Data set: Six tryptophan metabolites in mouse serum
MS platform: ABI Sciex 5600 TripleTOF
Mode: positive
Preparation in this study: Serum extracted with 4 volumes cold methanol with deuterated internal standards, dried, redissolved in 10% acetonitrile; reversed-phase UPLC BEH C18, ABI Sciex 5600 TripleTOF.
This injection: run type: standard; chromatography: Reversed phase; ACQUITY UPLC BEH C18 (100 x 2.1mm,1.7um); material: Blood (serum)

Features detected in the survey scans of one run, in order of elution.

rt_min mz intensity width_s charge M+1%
18.41 822.5918 2.1e3 14 - -
18.45 790.5495 7.4e3 21 - -
18.45 837.6057 3.5e3 10 - -
18.45 742.5713 3.5e3 26 - -
18.45 858.5896 1.9e3 17 - -
18.49 786.5319 7.5e3 36 - -
18.49 792.5751 7.2e3 29 - -
18.49 798.5928 4.1e3 38 - -
18.49 764.6000 3.6e3 43 - -
18.49 812.5988 3.5e3 17 - -
18.49 850.5769 2.9e3 17 - -
18.49 457.3495 2.7e3 10 - -
18.49 779.5433 2.7e3 17 - -
18.49 849.5469 2.6e3 40 - -
18.49 747.5908 2.0e3 26 - -
18.49 408.3682 1.5e3 21 - -
18.53 758.5692 1.9e6 107 - -
18.53 407.7499 8.3e3 95 - -
18.53 774.5649 6.9e3 45 - -
18.53 777.5453 5.8e3 19 - -
18.53 764.5908 4.8e3 21 - -
18.53 791.5679 4.0e3 19 - -
18.53 736.5740 3.8e3 29 - -
18.53 650.4375 3.7e3 33 1 63
18.53 797.5957 3.1e3 33 - -
18.53 785.0370 2.9e3 12 1 74
18.53 718.5719 2.7e3 29 - -
18.53 823.6001 1.9e3 21 - -
18.53 504.3469 1.8e3 14 - -
18.53 852.6145 1.7e3 17 - -
18.53 759.0951 1.4e3 14 - -
18.57 760.5821 1.1e6 124 - -
18.57 478.3290 1.6e4 185 - -
18.57 802.6002 2.8e3 38 - -
18.57 768.5819 2.5e3 19 - -
18.57 496.4175 2.4e3 26 - -
18.57 338.1698 2.0e3 12 - -
18.57 822.5372 1.9e3 10 - -
18.57 397.1841 1.5e3 14 - -
18.61 787.0337 6.8e3 90 - -
